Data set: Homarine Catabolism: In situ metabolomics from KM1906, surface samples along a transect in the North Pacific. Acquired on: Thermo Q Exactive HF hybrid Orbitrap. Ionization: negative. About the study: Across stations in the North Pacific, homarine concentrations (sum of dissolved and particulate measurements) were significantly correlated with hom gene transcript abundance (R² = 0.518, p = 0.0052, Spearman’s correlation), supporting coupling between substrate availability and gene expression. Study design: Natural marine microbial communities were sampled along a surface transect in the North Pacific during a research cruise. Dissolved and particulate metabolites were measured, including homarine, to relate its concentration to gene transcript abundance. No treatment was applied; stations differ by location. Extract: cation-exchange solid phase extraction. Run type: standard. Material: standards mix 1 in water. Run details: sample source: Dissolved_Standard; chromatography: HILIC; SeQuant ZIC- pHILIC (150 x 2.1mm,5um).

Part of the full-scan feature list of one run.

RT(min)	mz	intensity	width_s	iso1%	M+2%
0.49	106.040	1.2e6	4	-	-
0.53	211.913	3.6e5	4	-	-
0.54	61.987	2.7e6	12	-	-
0.72	214.081	5.5e5	6	-	-
0.78	61.987	3.9e6	17	-	-
0.83	214.080	6.1e5	57	-	-
0.89	106.040	8.9e5	3	-	-
0.89	214.081	6.6e5	47	-	-
0.89	61.001	3.3e5	27	-	-
0.94	211.912	4.5e5	11	-	-
0.94	61.017	3.6e5	10	-	-
0.95	61.017	8.1e5	7	-	-
0.95	212.236	3.8e5	9	-	-
0.97	106.040	6.3e5	7	-	-
1.05	61.987	2.6e6	6	-	-
1.05	61.001	3.3e5	54	-	-
1.14	61.987	3.0e6	7	-	-
1.19	116.928	5.7e5	11	-	-
1.20	154.947	3.1e5	93	-	-
1.22	61.987	2.3e6	4	-	-
1.22	83.024	4.2e5	9	-	-
1.44	298.943	2.3e6	7	5	-
1.45	61.987	2.0e6	6	-	-
1.45	545.102	3.7e5	10	30	-
1.52	61.017	3.5e5	7	-	-
1.55	413.077	1.0e6	7	20	12
1.56	149.027	4.1e6	8	6	6
1.58	61.987	2.1e6	12	-	-
1.67	106.040	1.3e6	4	-	-
1.67	107.035	3.5e5	7	-	-
1.73	61.987	2.1e6	7	-	-
1.73	258.150	5.6e5	14	17	-
1.78	106.040	2.1e6	4	-	-
1.78	83.024	5.5e5	4	-	-
1.78	107.035	3.8e5	4	-	-
1.78	109.040	3.6e5	4	-	-
1.84	61.017	6.7e5	7	-	-
1.86	211.912	3.8e5	8	-	-
1.87	281.053	2.0e7	8	10	9
1.87	455.018	6.8e5	8	18	-
1.87	303.035	3.9e5	9	-	-
1.89	149.027	4.7e6	8	5	4
1.89	563.113	6.1e5	6	25	16
1.92	212.235	3.4e5	8	-	-
1.93	76.969	7.5e5	85	-	-
1.93	61.017	5.2e5	10	-	-
2.03	61.987	6.9e6	4	-	-
2.05	112.985	1.8e7	6	2	1
2.05	68.995	3.0e6	5	-	-
2.09	106.040	1.2e6	4	-	-
2.15	171.048	3.4e6	6	10	6
2.15	205.036	2.4e6	6	9	7
2.15	127.058	5.7e5	6	-	-
2.15	214.081	5.7e5	4	12	-
2.17	137.024	6.7e7	5	8	1
2.17	93.034	1.8e7	5	6	-
2.17	61.018	4.0e5	9	-	-
2.17	211.912	3.9e5	9	-	-
2.20	61.995	1.1e7	1315	-	-
2.20	62.996	8.5e6	1315	-	-
2.22	171.012	5.2e5	4	-	-
2.22	91.021	4.8e5	10	-	-
2.22	212.235	3.5e5	9	-	-
2.25	147.011	6.6e6	4	-	-
2.25	99.008	4.6e6	4	-	-
2.25	237.125	1.1e6	5	12	-
2.25	135.044	1.0e6	4	-	-
2.26	61.001	3.6e5	59	-	-
2.28	61.987	2.1e6	13	-	-
2.29	166.054	1.2e6	580	-	-
2.29	116.928	6.2e5	68	-	-
2.31	134.046	8.5e5	19	10	-
2.33	106.040	1.1e6	6	-	-
2.36	154.947	4.6e5	36	-	-
2.37	172.957	1.4e6	36	-	-
2.50	75.008	1.2e6	11	-	-
2.51	61.987	2.2e6	10	-	-
2.51	61.017	6.0e5	7	-	-
2.53	106.040	9.4e5	5	-	-
2.57	149.027	6.0e6	39	6	5
2.57	75.008	1.1e6	20	-	-
2.57	214.081	5.1e5	20	-	-
2.60	112.985	3.8e5	4	-	-
2.64	116.928	7.0e5	27	-	-
2.68	125.035	6.8e6	36	-	-
2.68	241.083	1.7e6	35	-	-
2.70	483.174	3.2e5	31	30	-
2.76	210.059	6.8e5	27	-	-
2.76	263.065	3.5e5	33	-	-
2.78	126.038	4.0e5	38	-	-
2.79	83.024	3.8e5	7	-	-
2.82	61.987	2.3e6	8	-	-
2.85	61.017	8.3e5	9	-	-
2.87	80.964	1.0e6	48	-	-
2.87	61.996	9.0e5	405	-	-
2.87	211.912	5.2e5	9	-	-
2.87	61.018	4.5e5	6	-	-
2.88	304.079	8.5e5	40	-	-
2.90	61.987	2.2e6	8	-	-
2.90	76.969	7.7e5	17	-	-
